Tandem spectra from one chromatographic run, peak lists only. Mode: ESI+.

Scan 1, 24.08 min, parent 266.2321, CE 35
[166.006]=8
[166.998]=6
[174.020]=5
[201.953]=53
[237.963]=100
[249.017]=84
[250.081]=7
[251.118]=32

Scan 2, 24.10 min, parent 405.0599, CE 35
[130.115]=100
[147.077]=12
[155.086]=8
[161.999]=67
[207.020]=8
[226.027]=7
[293.088]=59
[305.165]=15
[323.812]=4
[324.935]=38
[331.229]=46
[341.378]=15
[369.321]=17
[387.040]=66
[390.271]=18
[396.147]=63

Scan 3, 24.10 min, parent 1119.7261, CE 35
[712.677]=48
[795.190]=29
[858.565]=16
[988.110]=49
[1003.777]=100

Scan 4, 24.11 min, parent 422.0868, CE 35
[195.195]=19
[213.883]=6
[243.121]=22
[259.192]=9
[274.311]=13
[319.862]=18
[329.291]=4
[334.030]=9
[347.881]=6
[353.993]=100
[363.925]=11
[368.694]=7
[377.465]=19
[380.931]=44
[393.923]=7
[396.342]=13
[397.979]=22
[404.271]=56
[404.995]=23
[407.429]=12
[413.377]=49

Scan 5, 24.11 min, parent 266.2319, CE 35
[166.080]=9
[167.091]=6
[174.094]=8
[175.057]=4
[195.141]=4
[202.030]=68
[223.075]=4
[238.023]=100
[249.128]=8
[250.170]=8
[251.087]=29

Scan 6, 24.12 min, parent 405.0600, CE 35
[130.168]=100
[162.141]=41
[196.185]=17
[233.182]=28
[239.299]=11
[283.238]=24
[293.248]=14
[301.358]=24
[312.886]=11
[316.084]=18
[325.323]=85
[329.193]=23
[332.346]=25
[340.843]=26
[342.253]=46
[345.941]=35
[354.971]=14
[359.235]=26
[361.268]=33
[387.331]=70
[389.145]=14
[396.263]=74

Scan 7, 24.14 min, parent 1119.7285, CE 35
[487.231]=100
[616.220]=16
[673.179]=63
[752.152]=24
[759.110]=50
[895.395]=59
[917.036]=51
[1075.352]=24

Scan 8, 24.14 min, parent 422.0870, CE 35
[197.996]=10
[223.143]=20
[239.284]=24
[301.272]=14
[306.725]=44
[333.283]=18
[354.065]=100
[359.894]=14
[361.203]=11
[377.124]=41
[379.316]=9
[380.790]=38
[385.799]=17
[386.816]=11
[398.392]=27
[403.340]=46
[404.229]=51
[404.872]=10
[408.186]=48
[409.144]=10
[410.447]=26
[413.240]=37

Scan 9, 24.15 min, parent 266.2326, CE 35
[166.059]=11
[202.069]=42
[224.824]=5
[238.032]=100
[248.175]=12
[249.174]=55
[250.241]=7
[251.107]=19

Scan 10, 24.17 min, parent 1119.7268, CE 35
[812.888]=41
[863.831]=9
[895.272]=78
[987.842]=25
[1022.268]=100
[1031.492]=32

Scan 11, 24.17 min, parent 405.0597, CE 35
[130.123]=100
[162.152]=18
[165.052]=19
[180.020]=19
[195.093]=20
[197.124]=24
[292.700]=41
[299.368]=8
[305.953]=27
[317.255]=10
[324.895]=39
[340.871]=26
[344.743]=69
[349.248]=17
[355.294]=32
[373.365]=13
[376.235]=14
[377.133]=24
[386.401]=26
[387.016]=21
[390.126]=14
[396.742]=51

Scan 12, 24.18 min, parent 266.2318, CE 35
[165.993]=7
[166.929]=9
[194.841]=6
[201.963]=42
[238.078]=100
[249.165]=22
[251.082]=22

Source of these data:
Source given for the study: Brassica oleracea var. capitata
MS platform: LTQ-FT (Thermo Fisher Scientific)
Sample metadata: organism: Brassica oleracea var. capitata; cultivar: Teruyoshi; tissue: leaf
Study: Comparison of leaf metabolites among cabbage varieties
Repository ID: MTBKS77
